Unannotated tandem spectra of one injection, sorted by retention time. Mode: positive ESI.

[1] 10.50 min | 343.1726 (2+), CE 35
peak_mz: 531.252 343.172 326.146 286.151 268.140 251.114 240.146 215.114 209.092 181.097 173.092 157.013 139.003 127.087 115.087 112.087 84.045 70.066
Abund: 39 999 36 134 79 108 43 44 228 86 51 43 34 72 54 52 36 162

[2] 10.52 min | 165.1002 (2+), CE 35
peak_mz: 272.172 255.145 232.140 176.123 175.119 158.092 157.109 137.092 136.590 130.098 127.087 120.081 116.071 115.087 112.087 95.061 70.066 60.056
Abund: 185 50 39 71 999 81 40 87 470 54 66 206 85 38 43 45 919 81

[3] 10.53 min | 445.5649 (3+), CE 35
peak_mz: 591.308 590.807 555.791 555.291 426.558 330.196 329.193 314.110 304.875 301.187 244.166 212.095 171.077 159.076 155.081 152.057 129.102 127.087
Abund: 759 808 249 390 176 302 219 621 200 296 224 735 258 203 665 486 728 999

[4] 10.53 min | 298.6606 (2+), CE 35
peak_mz: 368.205 301.060 233.132 219.135 190.624 163.043 155.081 145.032 137.065 136.062 132.066 127.087 84.081 70.066 61.011
Abund: 75 36 40 36 44 39 52 52 39 999 32 54 37 272 55

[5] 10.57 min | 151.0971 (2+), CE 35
peak_mz: 205.781 205.772 147.113 130.086 124.864 122.587 104.053 95.061 89.060 89.042 84.081 76.837 76.645 73.655 70.658 70.066 67.880 60.414
Abund: 156 214 214 430 135 292 182 357 177 169 406 135 141 138 148 999 158 140

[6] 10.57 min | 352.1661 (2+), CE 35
peak_mz: 318.129 300.118 274.128 205.082 186.124 183.077 171.076 155.081 148.060 130.049 129.102 127.087 102.055 86.061 84.081 84.045 72.081 70.066
Abund: 774 155 146 169 382 173 304 490 183 182 999 146 376 669 521 564 152 504

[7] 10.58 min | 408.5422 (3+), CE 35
peak_mz: 535.273 499.755 390.199 372.187 347.168 316.156 300.166 288.167 246.156 232.140 203.974 187.107 175.119 158.093 155.081 141.102 129.102 127.087
Abund: 177 213 370 533 256 210 187 533 402 470 160 256 999 198 540 159 396 765

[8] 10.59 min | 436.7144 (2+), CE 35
peak_mz: 629.264 501.205 436.715 372.225 350.690 329.157 301.187 244.166 226.155 155.082 149.023 147.113 129.103 127.087 115.087 86.061 84.081 70.066
Abund: 129 292 654 215 105 135 86 154 90 109 132 116 320 174 86 108 334 999

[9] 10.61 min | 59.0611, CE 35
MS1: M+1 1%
peak_mz: 59.086 59.061 59.035
Abund: 7 999 8

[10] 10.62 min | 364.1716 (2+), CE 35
peak_mz: 499.263 499.227 384.199 356.204 329.158 304.866 298.642 229.118 205.160 197.103 147.112 131.081 130.086 129.103 115.087 86.061 84.081 70.066
Abund: 62 247 68 58 130 56 80 127 83 83 63 60 62 157 58 99 201 999

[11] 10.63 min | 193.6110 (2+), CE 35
peak_mz: 330.196 329.193 254.161 232.140 215.114 185.104 177.139 173.092 165.602 165.100 148.039 135.044 127.087 123.011 113.587 112.087 72.081 70.066
Abund: 72 370 124 782 229 72 82 136 127 956 86 109 165 354 134 114 583 999

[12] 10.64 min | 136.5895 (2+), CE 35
peak_mz: 250.142 175.119 158.092 119.049 116.071 96.275 91.288 91.055 78.968 71.069 70.066 67.930 62.803 60.056 58.406 58.241 56.139 52.256
Abund: 35 371 74 97 137 32 35 114 48 57 999 41 43 131 39 34 32 37

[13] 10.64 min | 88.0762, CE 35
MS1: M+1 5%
peak_mz: 88.076 76.946 72.045 70.066 67.972
Abund: 999 6 9 41 7

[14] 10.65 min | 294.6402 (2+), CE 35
peak_mz: 460.213 427.240 347.167 304.873 290.146 276.144 231.113 230.611 197.103 175.119 158.093 132.066 129.102 101.071 86.061 84.081 70.066 68.050
Abund: 120 279 396 127 146 120 131 675 209 366 124 705 122 482 999 268 257 163

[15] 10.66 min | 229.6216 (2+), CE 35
peak_mz: 329.193 304.872 272.172 221.109 175.119 165.101 136.590 130.050 127.087 121.065 116.071 114.067 105.070 96.045 86.061 84.081 84.045 70.066
Abund: 203 213 532 192 555 193 449 249 251 786 193 310 215 207 320 257 344 999

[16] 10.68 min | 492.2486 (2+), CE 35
peak_mz: 855.396 669.331 492.250 483.736 329.192 255.145 187.071 186.123 175.119 156.077 155.082 141.102 129.102 127.087 110.071 86.061 84.081 70.066
Abund: 136 78 670 81 177 88 130 77 126 77 107 84 476 124 93 94 999 435

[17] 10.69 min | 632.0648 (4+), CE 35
peak_mz: 1253.650 908.407 761.897 761.395 760.896 752.318 730.384 704.370 676.361 675.860 627.835 627.334 624.261 540.620 540.284 539.951 268.129 187.071
Abund: 307 290 230 696 999 261 324 259 474 837 236 493 260 237 297 546 459 284

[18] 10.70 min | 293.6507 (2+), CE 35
peak_mz: 455.235 427.241 276.145 230.611 230.139 197.103 188.103 175.119 171.077 160.061 132.066 129.102 114.055 101.071 86.061 84.081 70.066 68.050
Abund: 85 193 82 66 51 194 88 62 58 726 999 54 66 70 412 87 99 67

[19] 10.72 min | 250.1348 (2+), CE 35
peak_mz: 345.188 328.162 304.872 203.214 175.119 171.076 158.093 155.081 136.062 130.086 129.103 127.087 110.072 97.029 86.061 84.081 70.066 65.185
Abund: 736 109 223 237 428 102 143 166 125 97 100 752 84 130 161 251 999 72

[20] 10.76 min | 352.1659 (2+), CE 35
peak_mz: 503.246 318.129 268.130 205.082 186.124 183.077 173.092 171.076 155.081 148.060 130.050 129.102 102.055 86.061 84.081 84.045 72.081 70.066
Abund: 198 904 138 221 501 147 127 364 726 208 190 999 256 494 499 439 128 222

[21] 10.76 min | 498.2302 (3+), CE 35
peak_mz: 927.468 926.471 711.323 629.306 628.305 618.792 618.292 318.129 311.183 299.171 294.156 195.087 186.124 171.076 129.102 129.066 127.087 110.072
Abund: 329 520 225 290 999 185 225 279 186 155 236 168 406 275 840 217 167 726

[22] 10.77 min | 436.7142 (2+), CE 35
peak_mz: 629.263 501.205 436.714 429.220 372.223 350.690 329.157 312.130 301.186 244.165 226.155 155.081 149.023 147.113 129.102 127.087 84.081 70.066
Abund: 138 232 584 108 200 181 178 107 98 183 103 102 130 175 297 113 343 999

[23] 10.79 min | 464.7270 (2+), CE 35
peak_mz: 742.384 457.287 372.197 371.695 329.193 187.071 175.119 171.076 159.076 143.082 141.066 129.102 102.055 86.097 86.061 84.081 84.045 70.066
Abund: 208 381 350 999 267 234 251 242 486 187 337 629 201 216 640 296 206 688

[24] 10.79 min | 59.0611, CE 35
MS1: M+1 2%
peak_mz: 59.061 55.911
Abund: 999 5

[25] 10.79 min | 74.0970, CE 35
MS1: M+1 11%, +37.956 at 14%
peak_mz: 74.097 70.870 70.768 67.907 65.402 65.381 65.328 65.164 63.981 62.991 60.558 60.438 59.057 57.034 56.050 53.957 51.408
Abund: 999 32 36 28 24 30 32 25 23 24 29 25 23 30 77 23 26

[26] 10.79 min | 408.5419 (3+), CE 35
peak_mz: 499.753 372.188 347.167 313.139 304.878 300.167 288.167 246.156 232.141 203.409 187.108 185.092 175.119 156.077 155.081 129.102 127.087 110.072
Abund: 236 364 368 252 295 244 456 459 523 333 225 544 579 390 691 519 999 313

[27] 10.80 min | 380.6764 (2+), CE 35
peak_mz: 344.182 327.155 326.171 318.130 296.160 218.150 199.108 187.071 186.123 159.076 141.066 129.102 102.055 86.061 84.081 84.045 81.034 70.066
Abund: 292 182 230 473 867 217 910 392 205 650 559 999 205 254 651 268 223 481

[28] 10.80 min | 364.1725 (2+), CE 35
peak_mz: 499.226 384.199 356.202 329.157 298.643 250.117 229.118 214.130 171.077 152.057 147.113 129.102 112.087 86.061 84.081 72.082 70.066 70.029
Abund: 235 75 54 112 124 74 161 62 81 111 63 159 63 111 132 100 999 107

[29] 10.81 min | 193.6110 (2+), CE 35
peak_mz: 329.193 233.143 232.140 215.114 177.139 176.962 165.602 165.100 148.039 147.080 135.044 127.087 123.011 113.587 112.087 72.081 71.074 70.066
Abund: 166 56 448 139 358 999 71 381 197 69 193 106 573 92 70 979 58 660

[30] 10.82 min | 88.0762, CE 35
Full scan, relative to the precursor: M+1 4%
peak_mz: 88.076 83.898 76.981 72.045 70.066
Abund: 999 6 6 23 37

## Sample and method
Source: Bacteroides thetaiotaomicron
Instrument: Thermo Q-Exactive HF
This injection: method: HILIC-HRMS; treatment: 13C-labelled inulin tracer; strain: ATCC 29148; material: microbial cells; time: 24 h; sample source: Bacteroides thetaiotaomicron cells
Project: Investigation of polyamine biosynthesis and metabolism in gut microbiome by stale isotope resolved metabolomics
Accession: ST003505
